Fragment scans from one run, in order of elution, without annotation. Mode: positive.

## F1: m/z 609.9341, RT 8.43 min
INTENSE, > 30 %: 184.075 233.132 291.223 294.040 306.847 313.194 384.789 389.257 396.916 409.214 416.710 423.152 447.299 487.316 503.313 553.258 561.382 604.420 604.898 607.253 607.338 608.291

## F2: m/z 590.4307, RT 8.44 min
INTENSE, > 30 %: 219.137 268.993 296.148 309.327 383.210 418.216 431.326 461.280 530.336 532.995 569.527 587.418 588.438
MODERATE, 10–30 %: 306.034 313.194 331.210 375.288 423.160 501.152 551.250 570.527 587.514

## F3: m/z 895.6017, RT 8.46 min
INTENSE, > 30 %: 198.056 266.048 267.045 284.051 323.099 341.110
MODERATE, 10–30 %: 168.068 186.074 242.113 254.822 259.213 324.097 342.129 350.085 399.168 438.728 448.320 449.702 527.260 600.511 722.458 794.594

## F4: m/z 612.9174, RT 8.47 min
INTENSE, > 30 %: 612.912
MODERATE, 10–30 %: 313.196 389.256 447.290 505.354 563.373
FAINT, ≤ 10 %: 218.184 250.150 251.179 300.151 307.222 314.196 397.031 397.189 433.292 445.275 448.308 527.488 540.314 550.559 567.540 609.342

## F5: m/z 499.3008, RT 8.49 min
INTENSE, > 30 %: 499.299
MODERATE, 10–30 %: 336.235
FAINT, ≤ 10 %: 177.149 187.162 209.119 225.113 238.962 313.210 390.180 441.297

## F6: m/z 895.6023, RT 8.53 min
INTENSE, > 30 %: 198.051 323.103 341.109
MODERATE, 10–30 %: 199.061 248.028 284.052 287.083 305.096 342.107 599.497
FAINT, ≤ 10 %: 206.023 249.031 249.063 263.080 266.043 324.110 343.119 348.997 464.741 519.371 607.041 833.273

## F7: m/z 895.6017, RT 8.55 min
INTENSE, > 30 %: 198.050 284.052 323.098 324.110 341.111 342.113
MODERATE, 10–30 %: 180.046 206.021 242.841 266.043 267.049 300.183 305.095 321.223 469.118 550.496 563.417 596.917 617.826 722.471 893.673 893.737

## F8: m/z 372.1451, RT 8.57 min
INTENSE, > 30 %: 260.020 316.081
MODERATE, 10–30 %: 168.003 191.144 267.000 311.294 317.083 372.147
FAINT, ≤ 10 %: 186.043 210.159 240.953 241.125 261.023 262.080 273.139 284.039 318.077 319.082 334.227 370.437

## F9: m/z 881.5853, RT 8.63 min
INTENSE, > 30 %: 193.096 248.031 249.063 266.045 284.055 291.076 292.076 309.085 327.096
MODERATE, 10–30 %: 168.064 184.038 206.021 267.059 273.068 328.104 879.538
FAINT, ≤ 10 %: 285.069 293.093 323.101 341.119 605.023 877.804

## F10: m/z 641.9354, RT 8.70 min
INTENSE, > 30 %: 641.935
MODERATE, 10–30 %: 302.283 331.206 371.239 389.246 447.289 505.326 506.337 621.424 639.286
FAINT, ≤ 10 %: 235.139 299.156 310.325 340.172 415.266 429.274 445.264 536.768 564.383 565.377 639.335 640.290

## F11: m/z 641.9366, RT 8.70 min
INTENSE, > 30 %: 249.086 552.272 563.370 639.270 641.938
MODERATE, 10–30 %: 302.940 390.262 429.324 447.300 448.287 493.258 496.205 520.152 524.477 535.292 539.336 542.388 593.300 622.411 624.255 639.321 640.277

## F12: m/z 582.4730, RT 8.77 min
INTENSE, > 30 %: 368.352
MODERATE, 10–30 %: 218.175 312.302 370.350 522.402
FAINT, ≤ 10 %: 219.132 233.072 282.038 300.220 307.221 328.316 337.203 357.145 369.355 371.131 393.230 498.375 520.491 522.274 562.555 582.470

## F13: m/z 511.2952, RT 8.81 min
INTENSE, > 30 %: 511.288
MODERATE, 10–30 %: 188.068 206.118 229.154 258.098 275.116 293.233 309.254 378.187 468.383
FAINT, ≤ 10 %: 225.118 316.171 378.910 412.134 481.238 494.110 508.438

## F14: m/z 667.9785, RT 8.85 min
INTENSE, > 30 %: 182.113 191.132 196.994 197.109 215.143 251.185 303.191 324.205 367.282 369.305 389.251 440.334 447.291 503.322 505.325 507.338 523.480 524.485 621.422 622.416 651.448 666.477

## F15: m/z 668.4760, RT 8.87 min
INTENSE, > 30 %: 233.170 273.202 279.245 299.079 333.286 351.302 351.376 357.198 369.298 369.325 389.249 445.279 446.276 446.651 447.295 506.344 510.462 524.479 549.337 563.374 666.390 666.640

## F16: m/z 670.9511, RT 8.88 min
INTENSE, > 30 %: 670.958
MODERATE, 10–30 %: 389.250 447.286 505.329 669.418
FAINT, ≤ 10 %: 291.213 293.039 311.264 363.248 385.215 387.318 405.241 445.346 455.805 487.322 541.322 563.373 575.499 577.537 621.412 661.462 662.766

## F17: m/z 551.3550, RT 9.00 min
INTENSE, > 30 %: 185.081 491.340 549.339 551.360
MODERATE, 10–30 %: 205.149 227.092 251.127 257.174 266.017 319.183 377.184 379.206 380.219 431.319 437.182 439.225 492.336 495.310
FAINT, ≤ 10 %: 265.064 328.044 344.208 477.314

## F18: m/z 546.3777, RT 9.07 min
INTENSE, > 30 %: 546.376
MODERATE, 10–30 %: 434.252 435.250 489.332 544.350
FAINT, ≤ 10 %: 183.063 191.067 203.066 205.105 223.096 248.093 254.825 355.893 359.165 359.266 376.187 377.198 432.812 437.210 490.326 516.532 544.484

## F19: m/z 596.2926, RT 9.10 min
INTENSE, > 30 %: 596.297
MODERATE, 10–30 %: 226.156 247.006 299.061 594.564
FAINT, ≤ 10 %: 205.160 212.827 213.053 260.123 265.147 268.984 269.991 282.169 313.074 343.274 345.283 365.160 389.753 419.026 421.241 421.994 593.486

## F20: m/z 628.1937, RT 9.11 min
INTENSE, > 30 %: 223.063 225.043 285.010 299.062 355.068 356.071 359.025
MODERATE, 10–30 %: 224.061 281.052 286.011 300.056 301.058 342.019 357.066 360.025 373.089 429.088
FAINT, ≤ 10 %: 268.001 283.028 358.066 361.021 463.302

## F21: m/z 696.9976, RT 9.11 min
INTENSE, > 30 %: 233.171 261.133 299.255 360.326 391.255 445.276 505.349 523.463 531.413 538.494 561.353 563.387 597.490 601.393 603.537 621.421 622.417 643.440 654.402 679.461 694.442 694.610

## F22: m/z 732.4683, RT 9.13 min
INTENSE, > 30 %: 732.466
MODERATE, 10–30 %: 288.163 306.170 560.314 672.448
FAINT, ≤ 10 %: 212.104 249.118 260.183 262.181 290.161 308.178 317.091 347.145 377.198 474.377 500.287 589.518 591.492 596.910 603.401 673.482 674.443

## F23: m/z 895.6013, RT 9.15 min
INTENSE, > 30 %: 248.033 249.062 266.042 284.053 291.075 309.084 327.095
MODERATE, 10–30 %: 184.038 193.098 273.061 292.077
FAINT, ≤ 10 %: 168.068 206.025 231.059 232.039 250.044 250.070 267.051 310.088 323.098 328.099 599.506

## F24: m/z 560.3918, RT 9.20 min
INTENSE, > 30 %: 446.251 448.268 558.370 560.395
MODERATE, 10–30 %: 181.131 182.126 189.091 221.035 234.113 239.135 254.129 274.104 334.124 335.122 336.139 447.251 449.263 451.223 500.364
FAINT, ≤ 10 %: 197.087 375.314 419.311

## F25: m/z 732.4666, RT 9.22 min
INTENSE, > 30 %: 732.466
MODERATE, 10–30 %: 234.139 306.171 321.193 324.332 419.230 672.440 729.490 730.526
FAINT, ≤ 10 %: 195.008 219.211 221.081 246.154 264.982 279.159 288.201 300.189 320.002 536.489 621.258 673.433 729.022

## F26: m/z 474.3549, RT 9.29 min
INTENSE, > 30 %: 362.230 474.354
FAINT, ≤ 10 %: 175.113 185.128 197.090 225.126 227.747 232.091 250.102 271.990 275.116 304.978 311.216 313.049 340.023 359.756 362.317 383.001 418.331 427.282 472.325 472.414

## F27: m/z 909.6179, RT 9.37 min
INTENSE, > 30 %: 198.052 284.053 323.099 341.109
MODERATE, 10–30 %: 248.033 266.045 306.096 324.099 342.118
FAINT, ≤ 10 %: 186.072 206.022 208.962 239.100 283.263 285.057 305.086 407.140 488.219 551.502 637.477 745.436 906.746

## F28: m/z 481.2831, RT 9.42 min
INTENSE, > 30 %: 481.280
MODERATE, 10–30 %: 245.828 293.123
FAINT, ≤ 10 %: 254.816 254.946 405.829 423.201 478.362 479.326 479.380

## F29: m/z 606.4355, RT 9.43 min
INTENSE, > 30 %: 217.126 235.131 258.147 276.158 322.171 434.295 494.312 606.437
MODERATE, 10–30 %: 206.086 210.160 216.134 259.158 263.146 277.157 323.170 336.181 342.247 382.181 385.274 415.047 435.290 467.722

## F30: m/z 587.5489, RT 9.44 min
INTENSE, > 30 %: 587.543
FAINT, ≤ 10 %: 177.088 207.070 219.212 237.073 296.186 305.197 310.312 321.182 337.225 385.008 395.200 442.313 471.168 487.326 490.357 491.349 519.248 535.245 555.293 585.493

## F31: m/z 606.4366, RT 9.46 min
INTENSE, > 30 %: 258.152 276.159 322.161 336.182 434.291
MODERATE, 10–30 %: 189.129 190.127 191.122 207.143 235.133 263.135 277.164 337.104 352.384 382.186 436.294 494.317 547.235 604.411
FAINT, ≤ 10 %: 234.145 278.173 337.186

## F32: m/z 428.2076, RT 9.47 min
INTENSE, > 30 %: 191.143 316.082 372.147 411.359 428.212
MODERATE, 10–30 %: 169.100 192.151 199.146 205.198 215.135 219.140 225.164 246.228 260.018 275.273 317.086 318.065 371.327 374.141 413.356 418.263
FAINT, ≤ 10 %: 285.259

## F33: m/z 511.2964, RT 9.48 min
INTENSE, > 30 %: 173.082 185.885 194.160 221.271 239.152 263.107 274.789 305.196 341.179 341.310 348.361 366.337 381.324 508.473 509.365 509.484 511.299
MODERATE, 10–30 %: 283.270 503.743

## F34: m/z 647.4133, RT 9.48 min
INTENSE, > 30 %: 647.409
MODERATE, 10–30 %: 170.999 247.108 257.230 277.721 281.136 284.254 289.110 330.175 352.292 357.148 377.216 477.305 482.274 483.349 495.944 535.282 586.445 587.401 587.549 588.390 644.509

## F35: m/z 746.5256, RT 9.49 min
INTENSE, > 30 %: 291.212 389.252 603.528 604.544 605.555 621.414 743.516
MODERATE, 10–30 %: 197.115 223.091 309.291 332.244 425.305 447.288 509.321 549.113 563.398 575.503 663.546 680.462 737.475 742.518 744.346

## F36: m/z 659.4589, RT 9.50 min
INTENSE, > 30 %: 599.441 659.454
MODERATE, 10–30 %: 223.144 333.149 353.208 382.278 418.292 487.314 547.340 600.432
FAINT, ≤ 10 %: 207.133 224.145 242.161 276.264 283.022 334.117 361.159 383.153 463.265 463.290 577.463 657.479

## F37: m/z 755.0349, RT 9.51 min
INTENSE, > 30 %: 185.040 195.003 313.184 313.211 331.205 371.242 372.223 397.266 406.285 436.228 488.326 492.287 505.330 507.335 521.446 617.543 662.465 679.444 680.451 695.504 737.504 751.472

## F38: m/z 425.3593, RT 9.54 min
INTENSE, > 30 %: 425.358
MODERATE, 10–30 %: 310.234 319.311
FAINT, ≤ 10 %: 181.121 203.027 204.915 212.118 246.083 308.070 406.324

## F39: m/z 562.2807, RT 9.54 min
INTENSE, > 30 %: 247.207 282.280 310.310
MODERATE, 10–30 %: 248.207 281.294 299.304 309.327 562.280
FAINT, ≤ 10 %: 231.173 283.278 311.306 327.337 395.292 559.510

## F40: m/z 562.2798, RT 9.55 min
INTENSE, > 30 %: 282.278 310.311
MODERATE, 10–30 %: 247.204 281.297 309.324
FAINT, ≤ 10 %: 299.303 311.306 327.334 395.290

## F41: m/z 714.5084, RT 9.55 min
INTENSE, > 30 %: 195.003 262.257 523.474 524.478 559.469 575.511
MODERATE, 10–30 %: 201.097 248.058 293.132 296.257 299.266 311.159 339.102 347.183 391.359 527.251 537.493 545.455 560.465 588.544 657.433 714.515

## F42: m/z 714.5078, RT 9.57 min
INTENSE, > 30 %: 239.241 523.474 524.471 537.484 559.482 575.506 657.446
MODERATE, 10–30 %: 195.005 206.058 217.162 299.257 338.271 339.143 352.130 441.256 447.277 470.314 526.494 563.372 577.452 577.497 671.475

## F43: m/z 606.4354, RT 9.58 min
INTENSE, > 30 %: 276.163 322.164
MODERATE, 10–30 %: 304.156 323.166 434.288 435.291 606.439
FAINT, ≤ 10 %: 192.063 217.117 230.157 258.143 262.142 277.162 280.157 295.195 361.329 388.290 407.319 436.298 494.299 546.406 603.469

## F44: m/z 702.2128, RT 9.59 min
INTENSE, > 30 %: 299.063 355.069 356.072 359.027
MODERATE, 10–30 %: 223.064 225.045 281.050 285.010 341.017 357.067 360.026 371.102 373.078 429.088
FAINT, ≤ 10 %: 224.061 266.998 268.981 300.061 301.058 342.018 361.026 430.091

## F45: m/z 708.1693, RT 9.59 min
INTENSE, > 30 %: 708.168
MODERATE, 10–30 %: 223.064 300.068 356.064 357.068 358.071
FAINT, ≤ 10 %: 207.210 225.058 268.989 269.995 285.010 299.255 301.057 305.019 341.023 355.071 360.025 361.032 362.026 373.094 429.094 432.082

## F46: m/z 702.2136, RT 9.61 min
INTENSE, > 30 %: 223.063 299.061 355.071 356.070 359.030
MODERATE, 10–30 %: 225.043 267.001 281.049 285.012 286.011 300.065 341.020 357.067 360.027 371.102 373.079 429.089
FAINT, ≤ 10 %: 224.065 301.056 303.021 361.026 430.090

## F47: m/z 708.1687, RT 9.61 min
INTENSE, > 30 %: 357.068 708.173
MODERATE, 10–30 %: 223.063 225.057 287.006 299.060 343.016 355.068 356.072 358.066 359.025 360.029 361.023 523.464 564.511
FAINT, ≤ 10 %: 195.005 226.038 271.972 302.056 359.061 363.018 550.482

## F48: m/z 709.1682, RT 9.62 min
INTENSE, > 30 %: 707.172 709.173
MODERATE, 10–30 %: 523.475
FAINT, ≤ 10 %: 179.147 213.097 223.076 225.216 302.138 313.201 327.083 356.991 357.074 359.066 362.025 364.358 447.286 462.264 504.429 524.490 650.411 705.440 707.482

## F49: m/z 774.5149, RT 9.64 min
INTENSE, > 30 %: 774.514
MODERATE, 10–30 %: 714.504 771.562
FAINT, ≤ 10 %: 206.895 277.108 288.174 297.129 307.166 321.099 354.181 355.070 366.148 405.128 617.575 631.567 662.384 694.002 698.954 712.485 715.512 772.472 772.526

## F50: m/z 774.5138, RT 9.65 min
INTENSE, > 30 %: 774.514
MODERATE, 10–30 %: 334.180 714.494 772.494
FAINT, ≤ 10 %: 233.109 239.103 297.158 331.219 355.076 365.166 389.248 408.207 465.376 505.341 589.524 604.385 621.418 695.021 696.507 697.512 771.566 772.614

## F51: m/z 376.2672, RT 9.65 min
INTENSE, > 30 %: 294.190 376.270
MODERATE, 10–30 %: 296.194 374.202
FAINT, ≤ 10 %: 177.092 295.197 295.281 342.197

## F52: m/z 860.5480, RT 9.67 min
INTENSE, > 30 %: 415.176 471.239 527.301 860.548
MODERATE, 10–30 %: 416.173 472.237 528.300 563.230 619.293 731.414 732.411
FAINT, ≤ 10 %: 219.173 417.185 473.249 564.234 583.352 620.297 621.302 675.353 676.366 800.537 801.531

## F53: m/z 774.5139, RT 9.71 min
INTENSE, > 30 %: 774.512
MODERATE, 10–30 %: 714.499 715.498
FAINT, ≤ 10 %: 176.152 255.176 307.171 311.105 316.157 332.155 334.167 335.162 352.170 358.979 389.250 389.725 434.249 447.290 505.325 679.465 712.483 719.515 772.485

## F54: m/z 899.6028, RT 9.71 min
INTENSE, > 30 %: 899.601
MODERATE, 10–30 %: 219.175
FAINT, ≤ 10 %: 220.179 231.046 251.237 263.233 309.085 317.122 406.183 523.472 531.459 579.473 587.750 599.497 600.518 605.242 623.246 681.435 682.438 782.514 861.420 897.576

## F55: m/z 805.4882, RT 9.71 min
INTENSE, > 30 %: 415.173 416.181 471.239 527.298
MODERATE, 10–30 %: 185.087 202.111 311.117 325.162 463.283 502.283 523.212 528.306 537.480 563.226 563.499 619.294 635.917 675.343 694.376 731.432 790.511 802.533

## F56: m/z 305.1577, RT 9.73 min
INTENSE, > 30 %: 305.160
MODERATE, 10–30 %: 188.141 189.167 193.107 197.096 203.892 204.856 291.279
FAINT, ≤ 10 %: 250.947 260.069

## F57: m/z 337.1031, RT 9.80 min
INTENSE, > 30 %: 168.083 175.997 224.128 229.095 256.271 257.264
MODERATE, 10–30 %: 209.903 228.234 254.194 281.180

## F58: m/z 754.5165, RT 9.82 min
INTENSE, > 30 %: 602.442
MODERATE, 10–30 %: 175.134 190.901 195.006 203.120 287.203 292.223 303.226 340.205 347.213 367.252 368.997 529.194 563.520 564.547 583.360 591.382 603.451 611.505 690.441 697.501 699.558

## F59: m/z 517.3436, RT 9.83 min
INTENSE, > 30 %: 251.047 307.108 363.172
MODERATE, 10–30 %: 364.176 419.227
FAINT, ≤ 10 %: 175.155 190.900 236.202 253.059 273.255 307.065 308.114 308.132 319.229 333.179 365.180 383.298 427.201 435.353 469.436 514.270 515.390

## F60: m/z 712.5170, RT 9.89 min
INTENSE, > 30 %: 523.468
MODERATE, 10–30 %: 238.080 299.252 524.478 537.494 559.467 657.439
FAINT, ≤ 10 %: 193.166 210.076 246.147 283.278 307.158 355.141 369.150 421.260 447.284 464.310 551.493 560.476 591.540 605.364 671.474

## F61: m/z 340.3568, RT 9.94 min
INTENSE, > 30 %: 340.359
MODERATE, 10–30 %: 256.266 257.267
FAINT, ≤ 10 %: 200.203 204.172 205.028 235.153 322.168 338.285 338.342

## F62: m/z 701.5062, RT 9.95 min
INTENSE, > 30 %: 589.375 701.507
MODERATE, 10–30 %: 194.999 225.076 245.098 283.055 285.236 355.074 359.034 455.294 459.324 477.254 509.454 526.387 527.356 563.494 563.526 698.651 699.454
FAINT, ≤ 10 %: 495.374 523.472 569.410

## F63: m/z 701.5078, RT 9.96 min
INTENSE, > 30 %: 701.509
MODERATE, 10–30 %: 182.082 223.062 282.272 355.067 603.535 699.447
FAINT, ≤ 10 %: 233.147 284.964 287.124 301.289 329.205 356.072 359.029 371.103 399.242 563.503 571.370 589.388 590.365 590.515 682.654

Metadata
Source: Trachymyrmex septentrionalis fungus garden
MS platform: maXis
Study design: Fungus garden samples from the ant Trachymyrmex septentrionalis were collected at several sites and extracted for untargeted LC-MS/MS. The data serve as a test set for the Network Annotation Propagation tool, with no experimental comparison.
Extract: dichloromethane/methanol
Method: C18 reversed phase, ESI, maXis Q-TOF
Material: fungus garden
Data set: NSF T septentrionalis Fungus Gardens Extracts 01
